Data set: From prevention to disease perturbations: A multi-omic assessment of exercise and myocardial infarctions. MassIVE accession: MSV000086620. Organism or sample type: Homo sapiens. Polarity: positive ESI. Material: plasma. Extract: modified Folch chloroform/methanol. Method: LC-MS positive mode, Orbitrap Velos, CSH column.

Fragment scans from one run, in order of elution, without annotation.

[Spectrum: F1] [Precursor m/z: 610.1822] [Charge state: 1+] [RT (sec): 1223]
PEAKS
mz:147.066 int:7
mz:149.045 int:12
mz:221.084 int:34
mz:239.095 int:6
mz:266.999 int:16
mz:281.051 int:24
mz:285.010 int:16
mz:299.062 int:10
mz:326.966 int:3
mz:355.070 int:100
mz:400.985 int:17
mz:415.037 int:11

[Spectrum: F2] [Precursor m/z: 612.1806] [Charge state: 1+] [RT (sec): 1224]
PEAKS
mz:147.065 int:13
mz:149.045 int:19
mz:149.062 int:3
mz:151.042 int:3
mz:221.084 int:40
mz:222.084 int:12
mz:223.081 int:17
mz:239.095 int:7
mz:241.091 int:4
mz:266.999 int:18
mz:268.000 int:7
mz:268.996 int:11
mz:281.051 int:22
mz:282.051 int:9
mz:283.048 int:18
mz:285.009 int:16
mz:286.009 int:6
mz:287.006 int:11
mz:299.061 int:9
mz:300.061 int:4
mz:301.058 int:8
mz:328.963 int:4
mz:355.070 int:64
mz:356.070 int:39
mz:357.067 int:100
mz:400.984 int:6
mz:401.984 int:6
mz:402.982 int:23
mz:416.036 int:4
mz:417.035 int:15
mz:420.993 int:4
mz:491.053 int:3

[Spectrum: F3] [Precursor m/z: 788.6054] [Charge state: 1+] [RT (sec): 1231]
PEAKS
mz:184.038 int:100
mz:185.031 int:24
mz:186.028 int:12

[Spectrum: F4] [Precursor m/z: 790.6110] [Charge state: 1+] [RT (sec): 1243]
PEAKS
mz:125.000 int:4
mz:184.073 int:100
mz:185.077 int:43
mz:186.078 int:43
mz:187.081 int:9

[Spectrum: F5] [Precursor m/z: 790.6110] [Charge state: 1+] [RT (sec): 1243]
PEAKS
mz:184.051 int:100
mz:185.059 int:46
mz:186.039 int:43
mz:187.041 int:10

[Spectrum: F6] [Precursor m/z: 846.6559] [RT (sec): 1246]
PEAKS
mz:184.030 int:100
mz:787.548 int:9
mz:788.594 int:15
mz:808.597 int:24

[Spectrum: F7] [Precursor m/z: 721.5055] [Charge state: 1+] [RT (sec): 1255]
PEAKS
mz:146.982 int:3
mz:184.073 int:100
mz:185.077 int:25
mz:186.077 int:16
mz:280.300 int:4
mz:281.303 int:4

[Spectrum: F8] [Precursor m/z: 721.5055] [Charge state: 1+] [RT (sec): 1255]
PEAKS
mz:184.041 int:100
mz:185.008 int:22
mz:186.154 int:12
mz:280.316 int:9
mz:480.388 int:4
mz:575.581 int:5
mz:580.600 int:4
mz:596.596 int:4
mz:597.601 int:18
mz:663.497 int:8
mz:703.896 int:4

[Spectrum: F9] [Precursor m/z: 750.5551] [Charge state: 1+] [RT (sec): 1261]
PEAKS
mz:184.011 int:19
mz:185.018 int:4
mz:359.238 int:6
mz:361.265 int:6
mz:390.258 int:100
mz:392.250 int:22
mz:609.495 int:3
mz:625.508 int:21
mz:626.516 int:14
mz:732.511 int:14

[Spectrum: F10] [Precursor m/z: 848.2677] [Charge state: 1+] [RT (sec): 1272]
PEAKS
mz:184.013 int:100
mz:185.016 int:13
mz:266.947 int:7
mz:281.087 int:14
mz:285.036 int:6
mz:297.048 int:6
mz:340.942 int:16
mz:354.990 int:46
mz:358.957 int:3
mz:371.025 int:64
mz:429.065 int:34
mz:445.124 int:56
mz:503.087 int:8
mz:519.056 int:17
mz:536.450 int:4
mz:593.047 int:4
mz:787.726 int:4
mz:788.531 int:14
mz:789.409 int:8

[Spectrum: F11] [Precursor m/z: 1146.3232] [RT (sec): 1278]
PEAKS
mz:267.024 int:4
mz:281.058 int:19
mz:284.940 int:3
mz:325.276 int:3
mz:327.021 int:7
mz:341.055 int:22
mz:355.159 int:57
mz:359.048 int:3
mz:371.188 int:4
mz:429.045 int:70
mz:445.080 int:12
mz:477.021 int:3
mz:503.091 int:30
mz:519.201 int:15
mz:577.124 int:10
mz:741.400 int:3
mz:749.116 int:6
mz:1094.437 int:6
mz:1095.618 int:4
mz:1109.446 int:7
mz:1110.707 int:49
mz:1111.439 int:100

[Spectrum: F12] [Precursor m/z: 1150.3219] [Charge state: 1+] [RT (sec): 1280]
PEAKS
mz:250.981 int:9
mz:266.951 int:9
mz:283.217 int:4
mz:310.373 int:5
mz:343.146 int:11
mz:355.674 int:65
mz:357.200 int:20
mz:358.959 int:19
mz:370.149 int:17
mz:371.189 int:6
mz:429.059 int:18
mz:430.108 int:6
mz:431.094 int:33
mz:463.158 int:22
mz:504.234 int:5
mz:505.284 int:21
mz:507.227 int:24
mz:520.154 int:5
mz:578.208 int:7
mz:745.878 int:11
mz:753.894 int:7
mz:757.797 int:14
mz:881.447 int:10
mz:1113.400 int:8
mz:1115.221 int:100
mz:1131.980 int:11

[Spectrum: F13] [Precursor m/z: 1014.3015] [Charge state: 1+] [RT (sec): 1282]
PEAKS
mz:147.066 int:18
mz:149.045 int:31
mz:207.032 int:16
mz:221.084 int:19
mz:223.065 int:17
mz:225.043 int:18
mz:237.079 int:100
mz:238.080 int:26
mz:239.076 int:14
mz:266.999 int:44
mz:267.999 int:16
mz:268.996 int:10
mz:281.051 int:65
mz:282.051 int:20
mz:283.048 int:17
mz:285.009 int:45
mz:286.009 int:12
mz:287.006 int:10
mz:299.061 int:26
mz:300.061 int:6
mz:301.060 int:7
mz:311.099 int:5
mz:324.989 int:5
mz:326.964 int:6
mz:341.017 int:72
mz:342.018 int:31
mz:343.015 int:32
mz:355.070 int:93
mz:356.071 int:44
mz:357.068 int:44
mz:359.029 int:33
mz:360.030 int:13
mz:361.025 int:14
mz:415.038 int:8
mz:429.089 int:6
mz:431.085 int:5

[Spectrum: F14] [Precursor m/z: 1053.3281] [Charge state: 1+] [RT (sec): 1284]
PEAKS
mz:401.072 int:10
mz:563.146 int:33
mz:626.560 int:12
mz:696.260 int:10
mz:746.193 int:23
mz:786.010 int:33
mz:796.563 int:62
mz:816.642 int:12
mz:827.416 int:20
mz:830.271 int:7
mz:831.193 int:25
mz:832.856 int:20
mz:864.929 int:23
mz:874.610 int:18
mz:877.763 int:19
mz:887.939 int:28
mz:891.223 int:37
mz:898.648 int:24
mz:934.564 int:34
mz:963.374 int:14
mz:964.980 int:100
mz:968.571 int:55
mz:979.859 int:50
mz:992.064 int:19
mz:995.803 int:13
mz:1006.965 int:23
mz:1020.861 int:17
mz:1035.483 int:43
mz:1036.433 int:13
mz:1037.117 int:24

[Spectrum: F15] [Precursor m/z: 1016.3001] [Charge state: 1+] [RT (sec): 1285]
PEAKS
mz:267.048 int:5
mz:269.033 int:6
mz:281.051 int:18
mz:281.989 int:11
mz:283.042 int:14
mz:285.115 int:4
mz:340.976 int:7
mz:342.106 int:7
mz:343.041 int:13
mz:344.099 int:5
mz:355.134 int:24
mz:356.115 int:19
mz:357.100 int:24
mz:358.049 int:7
mz:371.194 int:7
mz:372.149 int:7
mz:373.170 int:10
mz:374.078 int:4
mz:429.095 int:27
mz:430.073 int:33
mz:431.097 int:46
mz:432.116 int:22
mz:433.153 int:13
mz:446.218 int:5
mz:447.165 int:9
mz:503.122 int:16
mz:504.153 int:26
mz:505.128 int:46
mz:506.104 int:28
mz:507.119 int:22
mz:521.173 int:5
mz:965.748 int:19
mz:966.556 int:54
mz:967.317 int:100
mz:980.407 int:9
mz:981.318 int:46

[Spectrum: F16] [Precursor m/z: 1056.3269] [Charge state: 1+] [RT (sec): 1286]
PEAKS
mz:249.179 int:19
mz:489.893 int:26
mz:549.441 int:22
mz:653.949 int:21
mz:657.769 int:29
mz:685.824 int:9
mz:752.616 int:46
mz:768.607 int:32
mz:794.685 int:28
mz:807.242 int:16
mz:816.794 int:46
mz:819.098 int:22
mz:828.685 int:12
mz:834.222 int:36
mz:845.419 int:37
mz:877.224 int:27
mz:884.602 int:27
mz:892.841 int:14
mz:894.115 int:19
mz:894.754 int:10
mz:906.662 int:25
mz:924.776 int:10
mz:959.558 int:34
mz:972.025 int:20
mz:974.548 int:48
mz:983.981 int:15
mz:996.801 int:42
mz:998.709 int:27
mz:1018.530 int:26
mz:1033.123 int:44
mz:1037.865 int:100
mz:1040.212 int:25

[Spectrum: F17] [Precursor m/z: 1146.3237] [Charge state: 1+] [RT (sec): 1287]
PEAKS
mz:266.098 int:12
mz:300.270 int:17
mz:341.032 int:39
mz:355.090 int:100
mz:356.195 int:29
mz:358.867 int:16
mz:370.336 int:29
mz:372.190 int:18
mz:429.179 int:77
mz:430.203 int:55
mz:445.018 int:16
mz:445.940 int:17
mz:503.115 int:23
mz:504.112 int:60
mz:602.616 int:27
mz:656.196 int:10
mz:793.628 int:36
mz:798.542 int:12
mz:818.481 int:27
mz:847.476 int:9
mz:1036.709 int:18
mz:1051.461 int:39
mz:1062.585 int:25
mz:1072.728 int:16
mz:1087.039 int:12
mz:1088.952 int:18
mz:1089.712 int:58
mz:1103.221 int:29
mz:1110.838 int:76
mz:1111.593 int:38
mz:1112.388 int:100

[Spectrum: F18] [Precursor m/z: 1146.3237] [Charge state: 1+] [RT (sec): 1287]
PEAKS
mz:281.028 int:20
mz:341.096 int:12
mz:355.048 int:29
mz:391.239 int:9
mz:415.331 int:8
mz:429.117 int:58
mz:445.138 int:18
mz:503.131 int:21
mz:536.063 int:5
mz:576.807 int:6
mz:651.023 int:13
mz:698.192 int:16
mz:720.332 int:13
mz:753.956 int:5
mz:770.679 int:7
mz:783.546 int:4
mz:797.857 int:7
mz:818.921 int:8
mz:820.362 int:5
mz:822.762 int:16
mz:867.409 int:9
mz:923.276 int:10
mz:958.597 int:10
mz:981.790 int:14
mz:983.589 int:5
mz:995.646 int:9
mz:1002.619 int:5
mz:1057.192 int:11
mz:1061.304 int:17
mz:1068.432 int:6
mz:1083.200 int:10
mz:1107.858 int:13
mz:1109.642 int:11
mz:1111.165 int:100
mz:1128.031 int:20
mz:1128.686 int:9

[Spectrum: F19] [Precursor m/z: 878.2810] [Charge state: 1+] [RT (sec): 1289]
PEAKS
mz:237.065 int:20
mz:311.111 int:3
mz:607.205 int:6
mz:828.677 int:19
mz:829.315 int:100

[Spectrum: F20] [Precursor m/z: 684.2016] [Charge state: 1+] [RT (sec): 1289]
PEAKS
mz:147.065 int:11
mz:148.966 int:4
mz:149.045 int:25
mz:207.033 int:13
mz:221.085 int:38
mz:223.065 int:6
mz:225.043 int:18
mz:239.097 int:5
mz:266.998 int:9
mz:281.052 int:20
mz:285.008 int:11
mz:299.060 int:5
mz:341.017 int:100
mz:349.408 int:3
mz:355.070 int:41
mz:359.029 int:45
mz:383.094 int:3
mz:391.835 int:4
mz:400.984 int:12
mz:429.089 int:29
mz:525.165 int:3
mz:544.398 int:4
mz:656.980 int:4
mz:664.329 int:3

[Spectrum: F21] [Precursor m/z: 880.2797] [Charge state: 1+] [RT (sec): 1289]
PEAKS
mz:163.061 int:5
mz:207.069 int:4
mz:223.064 int:3
mz:237.079 int:100
mz:238.080 int:26
mz:239.076 int:23
mz:311.098 int:5

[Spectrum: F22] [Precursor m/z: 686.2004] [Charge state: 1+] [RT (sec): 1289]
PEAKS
mz:147.066 int:24
mz:149.045 int:41
mz:207.033 int:21
mz:221.085 int:63
mz:222.085 int:21
mz:223.080 int:17
mz:225.043 int:29
mz:226.044 int:9
mz:227.039 int:8
mz:239.095 int:11
mz:266.999 int:17
mz:268.000 int:8
mz:268.996 int:7
mz:281.052 int:25
mz:282.052 int:13
mz:283.049 int:11
mz:285.010 int:17
mz:286.010 int:9
mz:287.007 int:7
mz:299.062 int:9
mz:341.018 int:100
mz:342.019 int:75
mz:343.016 int:78
mz:355.071 int:46
mz:356.071 int:36
mz:357.068 int:38
mz:359.029 int:43
mz:360.029 int:33
mz:361.027 int:33
mz:400.985 int:12
mz:401.986 int:12
mz:402.983 int:15
mz:429.089 int:16
mz:430.090 int:19
mz:431.088 int:23
mz:477.003 int:7

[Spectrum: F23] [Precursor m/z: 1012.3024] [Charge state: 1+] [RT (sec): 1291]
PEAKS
mz:147.066 int:11
mz:149.045 int:17
mz:207.033 int:8
mz:207.067 int:5
mz:221.085 int:12
mz:223.064 int:17
mz:225.043 int:16
mz:237.079 int:75
mz:265.020 int:3
mz:266.999 int:33
mz:281.051 int:57
mz:285.010 int:37
mz:299.061 int:21
mz:326.964 int:3
mz:341.018 int:73
mz:355.070 int:100
mz:359.028 int:32
mz:371.104 int:4
mz:415.038 int:8
mz:429.089 int:13

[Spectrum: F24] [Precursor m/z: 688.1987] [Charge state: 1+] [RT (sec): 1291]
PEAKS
mz:147.065 int:22
mz:149.045 int:38
mz:151.041 int:13
mz:207.032 int:16
mz:221.084 int:44
mz:222.085 int:24
mz:223.080 int:28
mz:225.043 int:21
mz:226.043 int:9
mz:227.039 int:12
mz:239.095 int:10
mz:266.999 int:12
mz:268.996 int:12
mz:281.051 int:16
mz:282.052 int:11
mz:283.048 int:17
mz:285.009 int:10
mz:287.006 int:12
mz:341.018 int:46
mz:342.018 int:65
mz:343.015 int:100
mz:344.015 int:55
mz:345.014 int:21
mz:355.070 int:22
mz:356.070 int:28
mz:357.068 int:44
mz:358.067 int:28
mz:359.031 int:20
mz:360.028 int:28
mz:361.026 int:46
mz:362.026 int:24
mz:363.023 int:10
mz:402.983 int:17
mz:403.982 int:11
mz:431.087 int:19
mz:432.087 int:20

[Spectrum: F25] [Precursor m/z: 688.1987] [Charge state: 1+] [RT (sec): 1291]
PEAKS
mz:341.017 int:5
mz:342.057 int:8
mz:343.034 int:12
mz:344.002 int:7
mz:345.036 int:4
mz:355.074 int:8
mz:356.073 int:11
mz:357.090 int:22
mz:358.080 int:13
mz:359.062 int:7
mz:429.161 int:22
mz:430.186 int:49
mz:431.158 int:100
mz:432.082 int:85
mz:433.030 int:48
mz:447.089 int:3

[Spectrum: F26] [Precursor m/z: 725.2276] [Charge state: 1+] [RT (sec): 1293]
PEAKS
mz:163.993 int:4
mz:386.225 int:12
mz:412.317 int:3
mz:459.256 int:3
mz:583.552 int:4
mz:601.383 int:7
mz:602.637 int:3
mz:681.513 int:100
mz:682.517 int:53

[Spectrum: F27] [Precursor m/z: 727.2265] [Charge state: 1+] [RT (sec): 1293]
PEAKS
mz:249.210 int:4
mz:333.399 int:4
mz:355.383 int:3
mz:388.351 int:10
mz:389.147 int:8
mz:390.310 int:87
mz:391.312 int:43
mz:457.273 int:5
mz:459.309 int:4
mz:460.184 int:4
mz:490.331 int:4
mz:493.512 int:3
mz:563.503 int:4
mz:583.701 int:3
mz:602.740 int:8
mz:649.384 int:5
mz:683.548 int:100
mz:684.602 int:18
mz:708.642 int:5
mz:709.717 int:6
mz:710.582 int:20

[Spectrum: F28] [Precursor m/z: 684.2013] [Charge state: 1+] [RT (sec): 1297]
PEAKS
mz:147.066 int:12
mz:149.045 int:19
mz:207.032 int:12
mz:221.084 int:40
mz:223.064 int:5
mz:225.043 int:18
mz:239.095 int:7
mz:266.999 int:11
mz:281.051 int:18
mz:285.010 int:12
mz:299.062 int:7
mz:341.018 int:100
mz:355.070 int:55
mz:359.028 int:43
mz:400.985 int:15
mz:429.088 int:32
mz:475.003 int:6

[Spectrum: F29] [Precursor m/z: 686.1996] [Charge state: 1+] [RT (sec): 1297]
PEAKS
mz:147.065 int:21
mz:149.045 int:38
mz:150.044 int:6
mz:207.032 int:19
mz:221.084 int:62
mz:222.085 int:19
mz:223.079 int:15
mz:225.043 int:25
mz:226.043 int:6
mz:227.039 int:9
mz:239.095 int:12
mz:266.999 int:13
mz:268.995 int:5
mz:281.051 int:22
mz:282.051 int:10
mz:283.049 int:10
mz:285.010 int:12
mz:286.009 int:5
mz:287.007 int:6
mz:299.061 int:7
mz:341.017 int:100
mz:342.018 int:66
mz:343.015 int:82
mz:355.070 int:52
mz:356.070 int:32
mz:357.067 int:47
mz:359.028 int:39
mz:360.029 int:27
mz:361.026 int:36
mz:400.984 int:11
mz:401.985 int:9
mz:402.982 int:16
mz:429.088 int:22
mz:430.089 int:22
mz:431.086 int:34
mz:477.001 int:7

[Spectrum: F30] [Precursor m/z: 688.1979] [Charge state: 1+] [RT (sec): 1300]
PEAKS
mz:147.065 int:16
mz:149.045 int:30
mz:151.041 int:10
mz:207.032 int:13
mz:209.029 int:8
mz:221.084 int:41
mz:222.085 int:20
mz:223.080 int:31
mz:224.081 int:8
mz:225.043 int:15
mz:226.043 int:11
mz:227.040 int:11
mz:268.997 int:8
mz:281.050 int:9
mz:283.048 int:15
mz:287.006 int:10
mz:341.017 int:34
mz:342.018 int:41
mz:343.015 int:100
mz:344.016 int:41
mz:345.013 int:32
mz:355.070 int:18
mz:356.070 int:27
mz:357.068 int:54
mz:358.068 int:26
mz:359.059 int:20
mz:360.030 int:15
mz:361.026 int:38
mz:362.027 int:20
mz:363.023 int:13
mz:402.983 int:12
mz:404.982 int:9
mz:430.089 int:9
mz:431.087 int:29
mz:432.086 int:16
mz:433.085 int:16

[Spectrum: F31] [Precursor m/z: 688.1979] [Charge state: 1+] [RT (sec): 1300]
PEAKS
mz:341.066 int:6
mz:342.051 int:5
mz:343.012 int:13
mz:344.046 int:7
mz:345.086 int:7
mz:355.065 int:6
mz:356.171 int:6
mz:357.069 int:22
mz:358.048 int:9
mz:359.044 int:10
mz:429.130 int:16
mz:430.078 int:30
mz:431.088 int:100
mz:432.076 int:66
mz:433.084 int:85
mz:447.161 int:3
mz:670.953 int:3

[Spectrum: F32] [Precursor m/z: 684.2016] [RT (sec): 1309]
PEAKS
mz:147.066 int:9
mz:149.045 int:15
mz:207.032 int:10
mz:221.084 int:46
mz:223.064 int:5
mz:225.043 int:15
mz:239.095 int:9
mz:266.999 int:7
mz:281.051 int:20
mz:285.010 int:6
mz:295.103 int:6
mz:299.062 int:8
mz:341.018 int:100
mz:355.070 int:84
mz:359.028 int:41
mz:400.985 int:14
mz:415.038 int:3
mz:429.088 int:88
mz:475.003 int:7
mz:489.056 int:6

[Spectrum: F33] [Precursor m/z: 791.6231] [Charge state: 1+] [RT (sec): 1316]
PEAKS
mz:125.000 int:4
mz:184.073 int:100
mz:185.077 int:31
mz:186.077 int:22

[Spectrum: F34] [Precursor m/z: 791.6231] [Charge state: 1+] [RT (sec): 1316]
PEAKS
mz:184.037 int:100
mz:185.045 int:37
mz:186.027 int:23
mz:761.979 int:6

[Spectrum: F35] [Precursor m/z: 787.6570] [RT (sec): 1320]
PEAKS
mz:184.051 int:100
mz:185.020 int:27
mz:186.095 int:8
mz:769.672 int:28

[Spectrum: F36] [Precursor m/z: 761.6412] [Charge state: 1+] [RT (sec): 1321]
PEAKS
mz:184.044 int:100
mz:184.975 int:15
mz:742.615 int:15

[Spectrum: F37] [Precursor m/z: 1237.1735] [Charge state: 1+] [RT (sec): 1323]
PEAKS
mz:831.167 int:29
mz:832.160 int:4
mz:922.517 int:5
mz:1011.829 int:6
mz:1026.066 int:5
mz:1098.910 int:5
mz:1099.960 int:43
mz:1114.061 int:23
mz:1187.355 int:11
mz:1188.026 int:100
mz:1201.936 int:63
mz:1203.098 int:7
mz:1203.996 int:31
mz:1219.955 int:9

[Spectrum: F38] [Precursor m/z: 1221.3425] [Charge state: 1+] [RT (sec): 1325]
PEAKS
mz:281.057 int:9
mz:282.120 int:6
mz:283.327 int:5
mz:325.031 int:8
mz:327.151 int:5
mz:328.018 int:4
mz:341.070 int:6
mz:355.087 int:28
mz:357.099 int:9
mz:371.193 int:5
mz:429.149 int:14
mz:430.058 int:6
mz:431.138 int:33
mz:503.161 int:26
mz:505.300 int:11
mz:725.531 int:3
mz:727.193 int:5
mz:768.671 int:3
mz:785.804 int:12
mz:786.810 int:6
mz:812.764 int:5
mz:814.689 int:6
mz:817.747 int:7
mz:829.772 int:4
mz:830.737 int:12
mz:908.802 int:9
mz:921.224 int:14
mz:959.930 int:5
mz:1171.130 int:10
mz:1185.082 int:8
mz:1186.382 int:57
mz:1187.259 int:100
mz:1187.874 int:4
mz:1203.878 int:4

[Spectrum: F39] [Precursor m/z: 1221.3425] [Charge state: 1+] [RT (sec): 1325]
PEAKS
mz:266.985 int:4
mz:281.153 int:12
mz:282.117 int:6
mz:324.904 int:6
mz:341.075 int:10
mz:342.210 int:3
mz:355.142 int:17
mz:356.112 int:9
mz:371.129 int:5
mz:429.146 int:38
mz:430.109 int:16
mz:445.132 int:5
mz:446.204 int:7
mz:503.161 int:13
mz:504.165 int:13
mz:785.583 int:3
mz:788.748 int:3
mz:813.761 int:6
mz:815.606 int:6
mz:907.862 int:3
mz:1184.000 int:4
mz:1184.990 int:17
mz:1186.136 int:100

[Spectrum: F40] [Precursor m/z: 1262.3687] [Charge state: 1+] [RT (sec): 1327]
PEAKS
mz:417.074 int:4
mz:674.674 int:4
mz:807.782 int:25
mz:833.788 int:12
mz:837.750 int:7
mz:863.704 int:10
mz:879.046 int:8
mz:952.871 int:4
mz:965.218 int:7
mz:967.076 int:8
mz:1012.944 int:7
mz:1026.558 int:10
mz:1037.764 int:9
mz:1087.157 int:10
mz:1101.264 int:12
mz:1170.312 int:6
mz:1174.226 int:12
mz:1175.093 int:100
mz:1247.109 int:18
